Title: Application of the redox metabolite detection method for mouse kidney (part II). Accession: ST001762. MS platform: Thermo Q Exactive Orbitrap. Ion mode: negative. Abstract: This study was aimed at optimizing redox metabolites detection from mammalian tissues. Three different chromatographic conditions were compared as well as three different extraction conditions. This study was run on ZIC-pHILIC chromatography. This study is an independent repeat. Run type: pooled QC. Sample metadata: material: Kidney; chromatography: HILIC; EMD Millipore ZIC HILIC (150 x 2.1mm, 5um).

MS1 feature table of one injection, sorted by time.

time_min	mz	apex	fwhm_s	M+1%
9.77	423.030	2.1e5	13	17
9.77	132.025	1.3e5	6	-
9.77	435.079	9.1e4	18	12
9.77	308.118	8.7e4	12	-
9.77	335.003	7.9e4	7	-
9.77	154.028	7.7e4	12	-
9.77	171.066	7.6e4	68	-
9.77	371.039	7.5e4	9	-
9.77	270.006	7.3e4	9	-
9.77	142.051	6.6e4	15	-
9.77	396.000	5.0e4	6	-
9.77	267.072	4.9e4	9	-
9.77	276.073	4.7e4	4	-
9.79	580.047	6.8e4	13	-
9.79	115.040	2.1e5	188	-
9.79	525.037	1.7e5	15	-
9.79	329.112	1.3e5	9	23
9.79	156.030	1.1e5	15	-
9.79	351.095	1.0e5	8	-
9.79	278.052	6.3e4	6	-
9.79	149.097	4.9e4	10	-
9.79	247.039	4.8e4	6	-
9.81	369.068	2.8e5	12	-
9.81	247.094	5.9e4	14	-
9.82	236.031	4.4e5	16	10
9.82	482.040	2.9e5	10	9
9.82	382.045	2.2e5	12	30
9.82	324.058	1.1e5	9	-
9.82	224.024	1.1e5	12	-
9.82	308.062	1.0e5	10	-
9.82	460.901	9.1e4	15	-
9.82	283.105	6.9e4	7	-
9.82	95.962	6.5e4	10	-
9.82	347.087	6.3e4	10	-
9.82	288.053	6.3e4	6	-
9.82	229.029	6.1e4	3	-
9.82	318.060	5.7e4	10	-
9.82	140.012	5.3e4	7	-
9.82	168.043	5.1e4	9	-
9.82	387.067	4.7e4	11	21
9.82	557.082	4.5e4	4	-
9.82	321.057	4.5e4	4	-
9.82	276.023	4.5e4	12	-
9.84	88.040	4.2e5	15	-
9.84	116.047	2.6e5	18	-
9.84	397.115	1.9e5	9	11
9.84	105.936	1.7e5	110	-
9.84	133.027	1.1e5	13	-
9.84	218.067	1.1e5	16	-
9.84	482.541	8.5e4	12	32
9.84	167.035	8.0e4	10	-
9.84	686.125	6.5e4	9	18
9.84	299.113	4.7e4	6	-
9.84	391.050	4.5e4	12	-
9.87	205.961	5.1e5	15	-
9.87	78.959	4.0e5	9	-
9.87	134.047	3.8e5	23	-
9.87	251.024	3.4e5	12	19
9.87	122.985	2.7e5	12	-
9.87	386.063	2.7e5	9	-
9.87	160.062	2.1e5	13	-
9.87	114.020	2.0e5	19	-
9.87	152.012	1.9e5	10	-
9.87	137.041	1.6e5	13	-
9.87	207.956	1.4e5	15	-
9.87	315.096	1.4e5	9	-
9.87	297.883	1.3e5	34	-
9.87	447.037	1.2e5	11	-
9.87	321.024	9.7e4	7	-
9.87	560.071	6.1e4	9	-
9.87	169.986	5.9e4	10	-
9.87	320.988	5.6e4	10	-
9.87	232.925	5.4e4	4	-
9.87	111.045	5.2e4	7	-
9.87	331.126	4.9e4	6	-
9.87	526.040	4.9e4	12	-
9.87	194.082	4.9e4	30	-
9.87	159.066	4.6e4	17	-
9.87	227.980	4.5e4	7	-
9.89	304.044	4.8e5	8	9
9.89	287.050	4.6e5	12	-
9.89	278.529	1.7e5	9	-
9.89	194.005	1.4e5	17	-
9.89	963.092	1.3e5	15	-
9.89	187.988	1.3e5	13	-
9.89	337.079	1.2e5	10	-
9.89	506.055	9.6e4	12	-
9.89	448.029	7.2e4	7	-
9.89	343.092	6.9e4	9	-
9.89	269.089	6.5e4	9	-
9.89	435.545	6.3e4	4	-
9.89	154.947	5.9e4	15	-
9.89	326.961	5.5e4	10	-
9.89	213.186	5.4e4	58	-
9.89	112.988	5.2e4	10	-
9.92	290.100	2.3e5	14	-
9.92	320.692	1.9e5	15	-
9.92	218.031	1.8e5	54	-
9.92	354.073	1.8e5	9	11
9.92	248.984	1.8e5	10	-
9.92	347.039	1.7e5	9	14
9.92	397.131	8.9e4	9	-
9.92	250.093	7.1e4	12	-
9.92	279.233	5.8e4	3	-
9.92	345.024	5.0e4	6	-
9.94	326.026	2.5e5	9	-
9.94	174.089	1.8e5	14	-
9.94	346.040	1.2e5	11	-
9.94	365.003	1.1e5	10	-
9.94	284.039	1.1e5	10	-
9.94	131.083	1.0e5	15	-
9.94	348.008	9.7e4	7	-
9.94	107.934	7.9e4	44	-
9.94	347.060	6.9e4	10	-
9.94	364.050	5.8e4	10	-
9.94	274.980	5.4e4	9	-
9.94	227.980	5.2e4	3	-
9.94	374.086	4.7e4	14	-
9.97	343.020	3.9e5	10	-
9.97	578.960	2.0e5	22	22
9.97	176.056	8.4e4	16	-
9.97	116.983	6.9e4	37	-
9.97	404.990	6.5e4	4	-
9.97	371.020	5.2e4	7	-
9.97	214.970	5.0e4	11	-
9.97	235.121	4.5e4	13	-
9.99	192.988	4.2e5	15	-
9.99	372.971	1.8e5	26	-
9.99	300.049	1.7e5	22	-
9.99	211.001	1.5e5	17	-
9.99	466.003	1.3e5	12	34
9.99	385.016	1.2e5	9	-
9.99	191.011	1.1e5	12	-
9.99	257.126	1.1e5	11	-
9.99	392.037	9.6e4	18	25
9.99	226.964	9.0e4	11	-
9.99	290.968	6.9e4	10	-
9.99	326.111	4.8e4	11	-
9.99	248.946	4.6e4	4	-
10.01	421.039	5.5e4	12	-
10.03	116.929	2.6e5	12	-
10.03	448.005	1.9e5	13	12
10.03	228.945	1.4e5	6	-
10.03	290.945	1.3e5	6	-
10.03	194.906	1.2e5	8	-
10.03	337.056	8.9e4	12	-
10.03	147.024	8.4e4	15	-
10.03	620.021	5.1e4	10	-
10.03	334.126	4.9e4	11	-
10.03	346.977	4.5e4	9	-
10.03	183.103	4.5e4	8	-
10.06	273.038	3.9e5	15	-
10.06	426.955	1.8e5	27	-
10.06	504.010	8.3e4	15	31
10.06	147.035	7.7e4	17	-
10.06	211.035	7.5e4	23	-
10.06	129.024	6.8e4	11	-
10.06	112.999	6.2e4	26	-
10.06	144.030	4.8e4	8	-
10.06	99.045	4.7e4	47	-
10.10	515.056	2.7e5	11	18
10.10	83.014	2.4e5	28	-
10.10	390.037	1.5e5	20	-
10.10	247.049	1.4e5	11	-
10.10	353.076	1.2e5	15	-
10.10	230.022	8.1e4	10	-
10.10	217.016	7.4e4	25	-
10.10	148.531	7.2e4	15	-
10.10	268.086	7.2e4	15	-
10.10	224.083	6.8e4	21	-
10.10	168.955	6.2e4	20	-
10.10	261.038	5.8e4	9	-
10.10	146.018	5.6e4	13	-
10.10	251.004	5.3e4	14	-
10.10	94.984	5.0e4	9	-
10.10	466.132	5.0e4	11	-
10.10	137.025	4.8e4	12	-
10.10	557.081	4.8e4	14	-
10.12	408.047	1.6e5	22	-
10.12	533.066	1.0e5	10	9
10.12	280.023	8.4e4	11	-
10.12	640.034	5.0e4	12	-
10.14	203.067	5.3e5	13	-
10.14	313.044	3.4e5	13	9
10.14	164.057	3.2e5	25	-
10.14	96.977	2.6e5	26	-
10.14	337.042	2.1e5	32	17
10.14	185.057	1.7e5	13	-
10.14	427.054	1.3e5	15	-
10.14	147.036	1.2e5	20	-
10.14	345.011	1.2e5	13	-
10.14	210.029	1.1e5	11	-
10.14	361.039	1.1e5	20	-
10.14	245.971	1.1e5	20	-
10.14	162.041	9.9e4	17	-
10.14	368.009	8.7e4	19	-
10.14	112.012	8.5e4	29	-
10.14	296.087	7.5e4	13	-
10.14	487.021	7.5e4	10	-
10.14	166.023	6.8e4	37	-
10.14	443.014	5.4e4	11	-
10.14	301.018	4.8e4	15	-
10.14	184.977	4.7e4	20	-
10.16	425.003	9.0e4	15	-
10.17	361.018	4.0e5	10	9
10.17	294.994	3.3e5	25	-
10.17	428.027	3.0e5	16	22
10.17	628.059	1.8e5	14	19
10.17	130.999	1.8e5	34	-
10.17	191.011	1.4e5	17	-
10.17	271.105	9.1e4	13	-
10.17	366.991	6.8e4	20	-
10.17	306.969	5.7e4	15	-
10.17	650.041	5.5e4	11	-
10.17	299.039	5.4e4	14	-
10.17	509.082	5.3e4	11	-
10.17	391.983	4.8e4	35	-
10.17	537.038	4.8e4	4	-
10.17	116.035	4.7e4	33	-
10.19	405.029	2.9e5	21	16
10.19	296.038	2.0e5	16	-
10.19	491.008	1.2e5	20	32
10.19	304.989	4.8e4	18	-
10.19	225.049	4.6e4	13	-
10.21	207.015	3.0e5	17	-
10.21	168.991	2.8e5	15	-
10.21	423.040	2.4e5	19	18
10.21	343.029	1.9e5	18	14
10.21	313.004	1.8e5	27	-
10.21	303.035	1.3e5	14	23
10.21	379.029	1.0e5	10	-
10.21	147.024	9.8e4	9	-
10.21	246.977	9.5e4	23	-
10.21	293.997	8.3e4	21	-
10.21	74.994	8.0e4	48	-
10.21	129.014	7.5e4	22	-
10.21	341.109	6.8e4	7	-
10.21	613.143	6.4e4	13	31
10.21	142.999	6.4e4	34	-
10.21	286.970	6.3e4	8	-
10.21	208.046	6.0e4	25	-
10.21	318.114	5.6e4	11	-
10.21	239.060	5.3e4	8	-
10.21	533.136	4.7e4	22	-
10.21	169.124	4.6e4	11	-
10.23	258.038	7.2e4	13	-
10.25	281.028	1.1e5	16	23
10.25	441.050	8.8e4	19	25
10.25	293.013	8.6e4	20	-
10.25	251.017	6.6e4	16	-
10.25	355.052	6.3e4	30	-
10.25	228.997	6.0e4	17	-
10.25	401.132	5.1e4	15	34
10.25	468.959	5.0e4	21	-
10.25	118.041	5.0e4	28	-
10.25	221.182	4.8e4	7	-
10.25	312.008	4.7e4	16	-
10.25	127.004	4.5e4	33	-
10.26	317.111	2.9e5	11	-
10.28	253.050	5.0e5	12	9
10.28	213.002	2.2e5	26	-
10.28	192.973	1.7e5	26	-
10.28	252.994	1.2e5	20	-
10.28	257.982	9.9e4	7	-
10.28	389.986	8.9e4	24	-
10.28	284.974	8.8e4	17	-
10.28	351.099	8.8e4	7	-
10.28	280.104	8.5e4	14	-
10.28	171.041	7.0e4	13	-
10.28	275.032	6.3e4	10	-
10.28	482.097	6.0e4	14	-
10.28	408.992	5.1e4	15	-
10.32	390.982	2.8e5	37	-
10.32	295.885	1.5e5	28	-
10.32	243.028	9.2e4	13	-
10.32	259.130	5.8e4	7	-
10.32	318.966	5.7e4	20	-
10.32	260.089	5.2e4	22	-
10.32	169.992	4.5e4	22	-
10.35	364.986	2.4e5	14	11
10.35	156.943	2.3e5	36	-
10.35	122.968	2.2e5	33	-
10.35	442.963	2.0e5	12	-
10.35	539.067	1.0e5	9	25
10.35	229.554	8.9e4	13	19
10.35	167.997	8.4e4	17	-
10.35	398.058	7.0e4	9	-
10.35	184.968	6.2e4	15	-
10.35	298.914	5.8e4	7	-
10.35	127.077	5.6e4	28	-
10.35	250.948	5.5e4	20	-
10.35	382.997	5.5e4	12	-
10.35	261.029	5.0e4	14	-
10.35	561.050	4.9e4	9	-
10.39	173.016	3.6e5	13	-
10.39	133.014	3.0e5	7	-
10.39	96.977	2.3e5	50	-
10.39	188.940	1.4e5	17	-
10.39	222.915	1.4e5	11	-
10.39	258.921	8.0e4	23	-
10.39	204.913	6.8e4	15	-
10.39	239.140	6.3e4	15	-
10.39	206.950	5.9e4	22	-
10.39	113.061	5.6e4	50	-
10.39	235.954	5.2e4	9	-
10.39	328.926	4.7e4	14	-
10.41	369.022	4.0e5	11	12
10.41	231.028	1.2e5	14	-
10.41	391.004	1.1e5	10	-
10.41	228.932	8.7e4	12	-
10.41	260.999	8.5e4	11	-
10.43	380.048	1.9e5	17	17
10.43	266.088	1.7e5	15	-
10.43	154.948	1.4e5	20	-
10.43	213.982	1.1e5	67	-
10.43	140.978	1.1e5	20	-
10.43	173.958	9.0e4	20	-
10.43	233.078	8.6e4	12	-
10.43	276.932	5.7e4	16	-
10.43	174.955	5.7e4	13	-
10.43	199.991	5.3e4	13	-
10.43	267.073	4.8e4	14	-
10.45	232.925	8.7e4	17	-
10.46	103.004	2.3e5	17	-
10.46	488.059	8.3e4	8	-
10.46	275.125	7.4e4	11	-
10.46	235.962	7.3e4	8	-
10.46	198.986	6.0e4	22	-
10.46	510.041	5.3e4	9	-
10.48	267.958	8.0e4	8	-
10.50	303.013	1.8e5	9	-
10.50	201.986	1.6e5	13	-
10.50	195.969	8.9e4	13	-
10.50	287.136	6.6e4	12	-
10.50	282.107	5.8e4	6	-
10.50	224.916	5.5e4	9	-
10.50	295.967	5.2e4	7	-
10.52	282.065	1.7e5	12	26
10.52	276.084	1.1e5	13	-
10.54	229.012	5.2e5	19	8
10.54	281.031	3.2e5	10	-
10.54	236.988	2.6e5	14	-
10.54	161.994	2.0e5	15	-
10.54	217.989	1.5e5	13	-
10.54	400.990	1.4e5	7	-
10.54	445.017	9.9e4	12	-
10.54	182.010	9.0e4	24	-
10.54	422.972	8.6e4	7	-
10.54	263.942	7.2e4	8	-
10.54	180.004	7.0e4	13	-
10.54	169.087	6.3e4	52	-
10.54	223.994	6.1e4	11	-
10.54	297.918	4.7e4	6	-
10.56	235.992	7.3e4	12	-
10.56	314.966	6.8e4	11	-
10.57	124.007	4.8e5	9	-
10.57	163.025	4.6e5	65	-
10.57	309.047	3.9e5	4	-
10.57	394.966	3.7e5	4	-
10.57	318.096	1.4e5	7	-
10.57	365.037	1.0e5	23	-
10.57	158.944	1.0e5	20	-
10.57	201.004	9.8e4	17	-
10.57	214.049	8.8e4	9	-
10.57	297.956	8.7e4	12	-
10.57	477.907	8.4e4	13	-
10.57	172.025	7.8e4	17	-
10.57	369.068	6.7e4	4	-
10.57	520.949	6.2e4	5	-
10.57	281.953	6.0e4	11	-
10.57	160.950	5.9e4	28	-
10.57	198.017	5.7e4	9	-
10.57	317.032	5.7e4	7	-
10.57	420.022	5.6e4	11	-
10.57	257.982	5.0e4	7	-
10.57	275.945	4.9e4	7	-
10.57	253.002	4.6e4	4	-
10.59	322.045	3.4e5	13	-
10.59	271.105	1.9e5	13	-
10.59	326.989	6.7e4	11	-
10.61	259.971	3.9e5	13	-
10.61	177.004	3.9e5	15	-
10.61	357.948	3.4e5	12	-
10.61	358.103	1.7e5	10	-
10.61	206.031	1.3e5	11	-
10.61	379.930	1.3e5	12	-
10.61	174.017	1.1e5	26	-
10.61	298.024	1.0e5	12	-
10.61	219.978	8.6e4	9	-
10.61	335.966	8.0e4	8	-
10.61	369.082	8.0e4	9	-
10.61	232.894	6.7e4	10	-
10.61	333.028	6.4e4	11	-
10.61	168.007	6.2e4	15	-
10.61	141.092	5.1e4	39	-
10.61	96.973	5.1e4	9	-
10.61	270.986	4.9e4	13	-
10.61	275.936	4.7e4	13	-
10.61	498.967	4.6e4	9	-
10.61	369.032	4.6e4	10	-
